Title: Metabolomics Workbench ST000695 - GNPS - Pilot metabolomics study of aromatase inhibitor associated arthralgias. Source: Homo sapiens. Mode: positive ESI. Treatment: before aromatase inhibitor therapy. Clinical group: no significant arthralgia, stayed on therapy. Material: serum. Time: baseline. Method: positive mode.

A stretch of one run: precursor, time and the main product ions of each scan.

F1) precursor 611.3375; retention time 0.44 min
MAJOR, 20-100%: [611.3375]
MINOR, 0-20%: [136.9399	218.9420	234.9173	316.9198	332.8935	333.8970	414.8933	415.8938	430.8762	512.8737	513.1381	513.8686]

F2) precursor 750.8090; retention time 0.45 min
MAJOR, 20-100%: [133.0846	276.8991	292.8773	308.8615	456.8992	472.8604	554.8643	570.8331	652.8209	652.8470	733.4791	750.8102]
MINOR, 0-20%: [300.9460	316.9098]

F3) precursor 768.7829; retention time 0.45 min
MAJOR, 20-100%: [234.9133	292.8727	294.8716	332.9052	392.9012	474.8531	490.8256	572.8165	588.8120	670.7975	670.8314	719.4086	719.4431	768.7838]

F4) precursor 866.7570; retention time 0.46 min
MAJOR, 20-100%: [234.9238	292.8812	294.8724	392.9011	488.8110	572.8157	588.8134	670.7852	670.8087	670.8526	768.7862	768.8256	806.7347	866.7545]

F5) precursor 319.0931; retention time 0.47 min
MAJOR, 20-100%: [136.9401	138.9383	218.9459	220.9430	236.9140	319.0971]
MINOR, 0-20%: [94.9308	160.9026	274.9093]

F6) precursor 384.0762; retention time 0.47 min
MAJOR, 20-100%: [384.0747]
MINOR, 0-20%: [136.9415	137.9443	202.9764	216.9785	218.9568	233.9813	236.0153	285.9858	300.9492	301.9482	320.1297	366.0533	367.2652]

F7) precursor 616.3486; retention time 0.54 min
MAJOR, 20-100%: [425.1390	616.3512]
MINOR, 0-20%: [161.1138	283.1832	287.1406	315.1313	316.1448	411.2763	415.2601	425.1119	426.1449	454.1734	599.4451	607.9248]

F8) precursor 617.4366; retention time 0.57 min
MAJOR, 20-100%: [425.1400	453.1658	617.4379]
MINOR, 0-20%: [89.0627	133.0868	177.1088	191.1284	203.1599	387.1898	409.1679	437.1920	583.2499	600.4308	608.9273]

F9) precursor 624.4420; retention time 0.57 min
MAJOR, 20-100%: [624.4405]
MINOR, 0-20%: [89.0587	133.0863	219.1736	220.1746	237.0816	238.1771	387.1776	389.1837	406.2137	415.2071	426.1346	453.1639	615.9351]

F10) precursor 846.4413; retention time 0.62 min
MAJOR, 20-100%: [415.2109	432.2377]
MINOR, 0-20%: [119.0859	135.0806	281.1388	846.4421]

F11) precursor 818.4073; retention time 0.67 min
MAJOR, 20-100%: [415.2115	432.2388]
MINOR, 0-20%: [119.0857	135.0799	281.1379	387.1803	404.2078	818.4131]

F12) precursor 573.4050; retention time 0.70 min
MAJOR, 20-100%: [513.1783	573.4098]
MINOR, 0-20%: [453.1576	564.8976]

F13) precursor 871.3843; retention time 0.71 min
MAJOR, 20-100%: [454.1695	455.1674	456.1698	457.1716	871.3768]
MINOR, 0-20%: [453.1702]

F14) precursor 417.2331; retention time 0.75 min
MAJOR, 20-100%: [119.0856	120.0889]
MINOR, 0-20%: [91.0551	107.0862	121.0920	135.0798	136.0839	283.1430]

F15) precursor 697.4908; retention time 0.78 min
MAJOR, 20-100%: [697.4878]
MINOR, 0-20%: [133.0874	159.1320	177.1100	191.1249	203.1594	415.2180	416.2200	437.1965	453.1648	455.1784	637.1646	688.9594	691.4570]

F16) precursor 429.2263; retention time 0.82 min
MAJOR, 20-100%: [119.0851	133.0990	313.1167	369.1846	429.2309]
MINOR, 0-20%: [59.0612	133.0663	135.0780	175.0173	257.0514	309.1802	369.2279	394.2921	412.2756]

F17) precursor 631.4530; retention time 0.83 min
MAJOR, 20-100%: [437.1919	631.4502]
MINOR, 0-20%: [622.9340]

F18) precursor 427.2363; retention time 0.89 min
MAJOR, 20-100%: [59.0632	427.2357]
MINOR, 0-20%: [232.9892	409.3329	410.3079	410.3265]

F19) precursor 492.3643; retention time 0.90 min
MAJOR, 20-100%: [353.1884	363.1737	419.2361	447.2051	475.2004	475.2961	483.8525	492.3669]
MINOR, 0-20%: [159.1359	177.1201	184.0735	195.0372	251.0508	307.1162]

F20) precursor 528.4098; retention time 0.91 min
MAJOR, 20-100%: [511.3860	528.4103]
MINOR, 0-20%: [100.1139	115.1137	119.0885	159.1376	217.1768	279.2291	415.2173	468.1270	471.1290	472.1343	475.3741	493.3924]

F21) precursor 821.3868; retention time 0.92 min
MAJOR, 20-100%: [407.1810	437.1938	453.1674	821.3815]
MINOR, 0-20%: [159.1367	407.1371	423.1624	804.5745]

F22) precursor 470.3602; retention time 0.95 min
MAJOR, 20-100%: [453.3403	470.3643]
MINOR, 0-20%: [89.0610	133.0848	177.1127	184.0763	327.2021	389.3375	399.3220	417.3272	417.3427	435.3451	453.2212	461.8385]

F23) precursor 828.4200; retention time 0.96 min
MAJOR, 20-100%: [119.0857	397.2024	414.2278	415.2116]
MINOR, 0-20%: [133.0828	135.0796	263.1276	430.2542	432.2394	444.2530	460.2633	820.0558	828.4257]

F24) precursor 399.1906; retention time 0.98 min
MAJOR, 20-100%: [343.1296	399.1896]
MINOR, 0-20%: [83.0485	119.0844	129.0718	175.0137	199.0729	227.0461	235.1436	256.9633	283.1072	287.0644	299.1539	338.9658]

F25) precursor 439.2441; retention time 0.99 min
MAJOR, 20-100%: [119.0834	133.0649	261.1112	421.3128	439.2442]
MINOR, 0-20%: [133.0918	239.1325	239.1465	240.1539	256.9585	256.9721	403.3219	422.3099	422.3462]

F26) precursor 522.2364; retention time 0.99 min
MAJOR, 20-100%: [393.0853	449.1475]
MINOR, 0-20%: [260.9916	337.0225	505.2162	522.2397]

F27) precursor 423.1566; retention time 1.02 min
MAJOR, 20-100%: [423.1568]
MINOR, 0-20%: [147.0889	175.0149	293.0321	293.0502	294.0525	294.0682	349.0931	350.1017	363.2760	406.1584]

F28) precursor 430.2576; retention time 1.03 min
MAJOR, 20-100%: [133.0636	251.1279	430.2591]
MINOR, 0-20%: [107.0850	119.0867	129.0530	134.1032	199.1128	279.1234	333.3072	385.1959	395.1837	413.1992]

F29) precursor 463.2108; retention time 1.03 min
MAJOR, 20-100%: [59.0621	463.2078]
MINOR, 0-20%: [89.0622	103.0798	119.0928	195.0348	281.0496	417.2299	422.1857	433.1758]

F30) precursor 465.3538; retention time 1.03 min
MAJOR, 20-100%: [59.0631	385.2982	405.1684	405.2198	447.3244	447.3378	465.3472]
MINOR, 0-20%: [99.0800	133.0621	349.0873	405.1446	448.1277]
